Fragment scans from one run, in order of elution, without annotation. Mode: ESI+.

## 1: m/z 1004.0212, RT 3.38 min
strong (>30%): 943.985 944.989
medium (5-30%): 83.016 310.963 476.890 500.308 509.820 602.010 678.973 706.974 801.075 863.632
weak (<5%): 742.913 748.081 846.784 922.009 945.201 946.006 946.980

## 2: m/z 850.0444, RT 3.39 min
strong (>30%): 808.006 850.051
medium (5-30%): 227.925 227.948 329.993 451.950 543.951 563.990 675.976 808.989
weak (<5%): 173.003 221.960 237.975 248.914 250.912 271.924 296.968 309.978 319.934 339.947 359.944 403.873 408.995 409.941 423.136 427.966 441.996 456.957 460.979 503.943 544.959 614.761 635.969 656.031 677.992 695.983

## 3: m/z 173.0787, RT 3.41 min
strong (>30%): 173.080
medium (5-30%): 95.088 150.014
weak (<5%): 148.971 150.990 151.145

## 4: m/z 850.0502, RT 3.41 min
strong (>30%): 808.005 850.048
medium (5-30%): 388.986 431.952 543.966 655.976 675.967 809.009 810.004
weak (<5%): 174.969 175.990 182.969 228.941 245.938 257.950 265.150 295.185 297.926 299.945 343.186 350.982 391.982 451.957 463.102 471.982 480.023 524.968 544.963 563.947 563.981 612.985 633.766 635.960 678.005 693.989 695.980

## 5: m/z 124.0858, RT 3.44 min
strong (>30%): 124.088
medium (5-30%): 123.962 124.062

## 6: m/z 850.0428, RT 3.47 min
strong (>30%): 808.008 850.051
medium (5-30%): 319.934 451.959 543.958 583.982 809.006 810.019
weak (<5%): 237.961 245.936 249.898 296.029 299.929 320.918 324.940 333.167 337.943 338.917 346.797 354.053 357.933 359.953 380.840 384.946 395.262 403.982 431.937 474.803 503.961 523.953 564.792 625.965 635.956 675.979 695.983 816.874

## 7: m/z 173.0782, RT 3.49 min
strong (>30%): 173.077
medium (5-30%): 131.929 150.020
weak (<5%): 155.071

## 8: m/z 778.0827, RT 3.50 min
strong (>30%): 693.988
medium (5-30%): 223.930 277.960 287.019 315.956 348.945 400.238 407.926 419.979 455.152 468.186 480.023 485.078 501.964 513.550 550.877 561.968 564.947 573.136 574.965 579.999 581.792 581.976 663.162 667.125 695.015 695.996 736.028 737.037
weak (<5%): 514.959

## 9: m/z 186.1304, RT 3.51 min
strong (>30%): 95.018 100.074 125.059 127.098 161.972 163.117 167.108 168.107 169.121 186.131
medium (5-30%): 95.047 131.081 162.966 181.953

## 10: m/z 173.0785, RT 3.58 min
strong (>30%): 173.075
medium (5-30%): 139.077 151.156 155.110

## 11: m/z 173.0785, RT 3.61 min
strong (>30%): 173.078
medium (5-30%): 172.064 172.100 172.203

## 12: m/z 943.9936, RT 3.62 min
strong (>30%): 943.989
medium (5-30%): 764.884 781.336
weak (<5%): 338.936 435.825 563.882 658.970 691.408 762.967 780.138 790.004 886.640 902.012

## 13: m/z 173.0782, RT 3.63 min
strong (>30%): 173.078
medium (5-30%): 131.083 150.011 151.014 155.069
weak (<5%): 114.084

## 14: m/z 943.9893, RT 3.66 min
strong (>30%): 943.996
medium (5-30%): 335.910 389.154 399.166 565.958 571.120 591.943 691.922 887.797
weak (<5%): 334.747 495.689 596.893 626.238 663.105 717.629 786.128 787.202 846.945 866.994 924.399

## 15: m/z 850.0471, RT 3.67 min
strong (>30%): 808.002 850.048
medium (5-30%): 153.994 245.935 246.931 451.954 543.966 655.980 675.987 808.999 810.007
weak (<5%): 227.928 237.940 249.916 254.934 269.931 299.922 319.935 348.975 359.949 403.947 416.950 423.831 432.931 469.986 471.960 472.950 497.848 523.954 544.954 546.972 563.983 657.258 676.981 694.004 765.951

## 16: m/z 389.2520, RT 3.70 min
strong (>30%): 389.252
medium (5-30%): 187.098 189.134 217.147 340.009 347.261 372.042
weak (<5%): 228.229

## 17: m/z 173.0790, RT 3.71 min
strong (>30%): 173.080
medium (5-30%): 110.978

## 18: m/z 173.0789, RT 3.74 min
strong (>30%): 173.078
medium (5-30%): 155.109
weak (<5%): 100.048

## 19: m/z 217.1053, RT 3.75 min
strong (>30%): 217.105
medium (5-30%): 97.104 135.970 170.122 189.004 200.201

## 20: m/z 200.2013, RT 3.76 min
strong (>30%): 200.203
medium (5-30%): 135.117 172.173 181.119

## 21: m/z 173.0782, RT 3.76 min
strong (>30%): 173.079
medium (5-30%): 90.903
weak (<5%): 150.014

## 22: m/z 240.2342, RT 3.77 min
strong (>30%): 240.231
medium (5-30%): 83.088 85.101 94.075 95.089 102.087 109.105 111.116 124.116 150.134 199.006 205.194 223.130
weak (<5%): 154.125

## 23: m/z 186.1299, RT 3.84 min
strong (>30%): 127.094 163.116 181.123 186.131
medium (5-30%): 143.087 163.147 165.119

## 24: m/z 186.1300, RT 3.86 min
strong (>30%): 145.101 163.118 186.128
medium (5-30%): 107.048 118.942 145.086 169.087 181.124 181.951 181.963

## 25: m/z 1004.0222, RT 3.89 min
strong (>30%): 943.992
medium (5-30%): 157.081 176.070 229.038 286.992 337.149 345.217 380.137 457.022 558.213 837.019 842.852 899.246 912.774 944.995 946.017
weak (<5%): 381.996 495.835 718.012 742.961 804.857 925.366 945.781 948.232 949.280

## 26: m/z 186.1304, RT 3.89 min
strong (>30%): 163.114 186.131
medium (5-30%): 83.084 114.031 116.066 117.979 146.112 164.119 167.152 180.018 181.013 181.124 181.956 182.123

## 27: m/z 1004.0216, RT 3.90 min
strong (>30%): 943.993
medium (5-30%): 80.947 189.006 277.937 412.783 445.021 455.765 493.688 510.749 517.260 577.973 626.763 628.887 712.960 795.164 830.990 857.175 887.435 909.887 933.263 944.999 945.978 946.039 972.416
weak (<5%): 386.025 414.979 704.892 851.249 891.753 922.021 941.924 948.895

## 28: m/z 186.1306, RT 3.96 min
strong (>30%): 127.095 163.113 186.131
medium (5-30%): 93.039 124.086 145.105 162.968 164.120 181.115

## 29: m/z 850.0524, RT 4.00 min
strong (>30%): 807.998 850.052
medium (5-30%): 543.968 675.981 809.003 809.997
weak (<5%): 173.068 173.997 174.993 192.073 227.929 236.954 319.926 359.946 365.981 411.937 452.938 482.988 561.997 563.973 594.999 655.980 675.033 676.027 676.982 695.969 707.381 708.073 750.902 790.666 792.110 808.302

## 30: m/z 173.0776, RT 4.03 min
strong (>30%): 173.080
medium (5-30%): 149.940

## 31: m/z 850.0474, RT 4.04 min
strong (>30%): 675.978 807.999 850.054
medium (5-30%): 175.988 212.918 267.011 291.955 299.927 357.962 411.932 431.942 436.941 451.951 503.270 543.960 563.984 693.987 695.979 809.011
weak (<5%): 228.901 237.944 247.942 259.939 303.017 319.928 347.988 407.170 412.932 426.274 474.950 523.974 534.984 575.003 583.967 588.944 697.020

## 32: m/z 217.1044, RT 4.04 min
strong (>30%): 217.108
medium (5-30%): 174.088

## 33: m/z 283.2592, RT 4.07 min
strong (>30%): 210.133 223.240 224.215 225.062 227.207 246.991 247.238 266.175 266.253 281.204
medium (5-30%): 225.217 243.229 264.268

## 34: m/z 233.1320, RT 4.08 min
strong (>30%): 233.135
medium (5-30%): 91.053 152.051 155.090 173.076 178.075 191.079 203.084 205.104 218.105
weak (<5%): 202.085

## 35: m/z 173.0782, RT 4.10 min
strong (>30%): 173.079
medium (5-30%): 88.015 132.011
weak (<5%): 108.914

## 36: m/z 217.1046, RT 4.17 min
strong (>30%): 170.118 217.105
medium (5-30%): 137.136

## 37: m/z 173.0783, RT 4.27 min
strong (>30%): 173.076
medium (5-30%): 149.933

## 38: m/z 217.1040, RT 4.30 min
strong (>30%): 217.106
medium (5-30%): 125.101 150.974 171.143 173.070 199.025

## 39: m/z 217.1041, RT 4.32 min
strong (>30%): 217.104
medium (5-30%): 81.070 85.102 134.012 173.119 195.006

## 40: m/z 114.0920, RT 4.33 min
strong (>30%): 114.091
medium (5-30%): 90.946

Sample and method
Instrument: maXis
Study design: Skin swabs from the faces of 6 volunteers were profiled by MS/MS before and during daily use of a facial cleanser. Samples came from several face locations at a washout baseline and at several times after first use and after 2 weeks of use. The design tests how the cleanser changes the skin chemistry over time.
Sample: run type: blank
Data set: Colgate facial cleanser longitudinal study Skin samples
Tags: Facial cleanser, skin, temporal
